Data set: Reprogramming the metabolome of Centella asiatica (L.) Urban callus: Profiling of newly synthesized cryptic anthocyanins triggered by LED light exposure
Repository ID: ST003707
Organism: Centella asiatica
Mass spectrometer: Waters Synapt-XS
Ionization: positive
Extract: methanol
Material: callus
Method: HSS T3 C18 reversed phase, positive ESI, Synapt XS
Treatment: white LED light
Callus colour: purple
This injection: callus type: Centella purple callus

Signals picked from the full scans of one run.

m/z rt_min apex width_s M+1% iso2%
280.121 9.04 3.0e2 4 - -
566.237 9.04 2.5e2 3 35 -
343.152 9.04 2.9e2 3 - -
369.130 9.04 2.2e2 2 - -
360.158 9.05 2.6e2 3 - -
375.139 9.05 2.0e2 3 - -
415.196 9.05 5.5e2 3 28 -
400.195 9.05 4.3e2 3 34 -
247.187 9.05 3.6e2 3 - -
695.336 9.06 5.1e2 2 43 -
231.072 9.06 5.0e2 3 - -
249.084 9.06 2.5e2 4 - -
355.211 9.06 5.3e2 2 - -
551.150 9.06 2.6e2 3 - -
551.168 9.06 2.5e2 2 - -
436.186 9.06 2.4e2 2 44 -
517.185 9.07 3.2e2 1 - -
329.185 9.07 4.5e2 3 - -
441.135 9.07 3.6e2 1 - -
426.232 9.07 2.1e2 1 46 -
426.241 9.07 2.3e2 2 - -
344.093 9.07 2.3e2 2 - -
247.189 9.08 4.3e2 26 - -
433.206 9.08 3.5e2 3 - -
171.164 9.09 3.1e2 16 - -
395.227 9.09 6.1e2 3 - -
417.214 9.09 5.5e2 3 - -
377.213 9.09 3.1e2 1 - -
412.252 9.09 2.6e2 4 31 -
493.238 9.10 6.9e2 2 - -
511.251 9.10 4.0e2 2 - -
187.143 9.10 2.5e2 2 - -
231.074 9.10 2.3e2 2 - -
245.160 9.11 5.7e2 2 - -
457.213 9.11 2.3e2 8 - -
158.975 9.13 2.2e2 2 - -
455.305 9.13 2.7e2 3 - -
475.228 9.14 2.9e2 3 - -
354.315 9.15 2.8e2 6 - -
325.135 9.15 5.4e2 2 - -
505.217 9.16 5.6e2 2 - -
417.213 9.16 3.1e2 2 - -
200.006 9.16 3.2e2 8 - -
453.277 9.16 2.8e2 4 - -
503.268 9.16 4.6e2 3 23 -
520.383 9.16 3.5e2 3 - -
504.262 9.16 2.2e2 1 - -
165.106 9.17 2.8e2 2 - -
194.135 9.18 2.6e2 5 - -
415.230 9.18 2.0e2 2 - -
181.103 9.18 6.2e2 2 - -
224.149 9.19 3.6e2 15 - -
247.189 9.19 4.7e2 8 - -
280.123 9.19 3.5e2 9 - -
417.181 9.20 3.3e2 2 - -
446.210 9.20 2.7e2 2 - -
455.301 9.20 2.3e2 2 - -
402.177 9.21 3.1e2 2 - -
454.264 9.21 3.0e2 2 - -
454.271 9.22 4.4e2 3 - -
438.241 9.22 3.6e2 3 - -
455.320 9.23 2.2e2 3 25 -
696.341 9.24 2.4e2 3 38 -
415.197 9.24 4.9e2 5 - -
517.268 9.24 2.4e2 3 - -
532.241 9.24 2.1e2 2 - -
585.259 9.24 6.0e2 3 - -
357.115 9.24 5.9e2 3 - -
301.156 9.24 5.8e2 3 - -
213.058 9.24 4.5e2 2 - -
736.239 9.24 4.4e2 2 - -
356.154 9.24 4.0e2 3 - -
398.250 9.24 2.2e2 2 - -
431.138 9.24 2.0e2 2 - -
736.225 9.25 6.8e2 2 42 24
692.328 9.25 6.1e2 3 63 -
339.104 9.25 4.0e2 2 - -
415.201 9.25 3.9e2 4 27 -
423.133 9.25 3.8e2 2 - -
451.266 9.25 2.8e2 2 - -
692.856 9.25 2.6e2 2 - -
533.230 9.25 2.4e2 2 - -
696.323 9.25 2.0e2 2 - -
567.247 9.25 4.2e2 3 - -
603.209 9.25 3.3e2 2 - -
603.185 9.25 3.2e2 3 - -
538.191 9.25 2.9e2 2 - -
376.149 9.25 2.1e2 2 - -
431.129 9.25 2.1e2 3 - -
736.216 9.25 6.9e2 3 - -
567.239 9.25 5.3e2 2 - -
229.099 9.25 5.2e2 5 - -
692.340 9.25 4.9e2 2 - -
443.125 9.25 4.6e2 3 - -
454.258 9.25 4.3e2 2 - -
213.060 9.25 4.0e2 3 - -
524.244 9.25 3.1e2 3 65 -
400.190 9.25 2.9e2 2 - -
585.178 9.25 2.8e2 3 - -
737.245 9.25 2.4e2 3 - -
454.235 9.26 5.8e2 2 - -
460.224 9.26 3.1e2 2 - -
569.365 9.26 3.1e2 2 - -
498.286 9.27 2.1e2 2 - -
407.229 9.28 6.8e2 2 24 -
327.208 9.28 2.3e2 2 - -
445.204 9.28 2.3e2 2 - -
389.215 9.28 5.7e2 3 - -
371.206 9.28 2.4e2 3 - -
445.186 9.29 3.1e2 2 - -
354.316 9.29 2.7e2 2 - -
197.099 9.29 4.7e2 3 - -
465.186 9.29 3.8e2 2 - -
286.183 9.29 6.5e2 3 31 -
462.205 9.29 3.9e2 3 - -
431.138 9.29 2.4e2 1 - -
280.117 9.29 2.3e2 2 - -
492.215 9.29 2.1e2 1 - -
171.168 9.31 3.2e2 2 - -
519.201 9.32 4.2e2 5 - -
171.163 9.32 3.1e2 7 - -
163.090 9.32 4.9e2 3 - -
551.208 9.32 4.2e2 3 47 -
280.126 9.32 3.1e2 1 - -
218.142 9.32 2.2e2 2 - -
501.179 9.32 2.0e2 3 - -
354.319 9.33 2.7e2 3 - -
437.243 9.33 5.9e2 3 - -
217.128 9.34 5.5e2 3 - -
239.111 9.35 6.2e2 1 - -
369.131 9.35 5.7e2 2 20 -
502.281 9.35 2.2e2 4 - -
351.117 9.35 2.2e2 3 - -
502.262 9.35 2.1e2 3 - -
354.314 9.35 2.6e2 2 - -
393.215 9.35 2.2e2 8 - -
273.182 9.35 2.0e2 2 - -
371.240 9.36 3.4e2 2 - -
415.199 9.36 3.9e2 3 - -
280.123 9.36 3.3e2 6 - -
481.297 9.36 2.3e2 2 - -
385.185 9.37 2.4e2 3 - -
490.248 9.37 2.0e2 1 42 -
467.140 9.38 3.8e2 3 - -
479.148 9.39 4.5e2 2 - -
187.144 9.39 2.7e2 6 - -
564.409 9.39 2.6e2 2 - -
424.224 9.39 2.1e2 3 - -
447.224 9.39 2.7e2 2 - -
229.103 9.39 2.6e2 2 - -
342.141 9.39 2.4e2 2 - -
589.244 9.39 2.1e2 3 45 27
290.115 9.40 6.7e2 3 - -
340.254 9.40 2.7e2 3 - -
497.153 9.40 3.8e2 5 36 -
497.171 9.40 3.0e2 1 - -
229.099 9.40 2.7e2 3 - -
459.226 9.41 4.7e2 2 21 -
445.176 9.41 2.1e2 3 - -
171.167 9.42 2.9e2 4 - -
354.319 9.42 2.4e2 4 - -
200.007 9.43 2.7e2 11 - -
174.144 9.43 2.2e2 2 - -
224.149 9.43 3.1e2 11 - -
482.191 9.43 6.5e2 4 - -
477.233 9.44 4.6e2 2 - -
357.130 9.44 3.2e2 2 - -
939.358 9.44 3.0e2 1 - -
520.247 9.44 2.5e2 2 - -
284.166 9.45 3.1e2 3 - -
187.147 9.45 2.1e2 4 - -
454.257 9.45 2.0e2 2 - -
541.313 9.46 5.3e2 2 - -
293.238 9.46 5.1e2 4 23 -
311.250 9.46 2.5e2 4 - -
541.319 9.46 4.2e2 5 - -
311.256 9.46 2.0e2 3 - -
617.330 9.47 5.0e2 3 - -
617.351 9.47 4.4e2 2 - -
245.161 9.47 2.5e2 3 - -
200.005 9.47 2.0e2 1 - -
231.073 9.48 5.4e2 3 - -
171.166 9.48 2.6e2 3 - -
409.126 9.48 2.4e2 2 - -
249.086 9.49 2.8e2 3 - -
359.188 9.49 2.2e2 3 - -
315.167 9.49 4.5e2 2 - -
459.237 9.49 2.9e2 3 41 -
459.220 9.49 2.7e2 6 35 -
321.105 9.49 2.0e2 1 - -
398.244 9.50 4.5e2 2 27 -
363.198 9.50 3.0e2 2 - -
367.202 9.50 2.6e2 2 - -
481.173 9.50 2.6e2 2 - -
345.186 9.50 4.5e2 1 19 -
617.321 9.50 3.2e2 1 - -
431.192 9.50 2.3e2 2 - -
401.216 9.50 3.2e2 3 - -
171.169 9.51 3.0e2 2 - -
459.229 9.51 2.8e2 2 - -
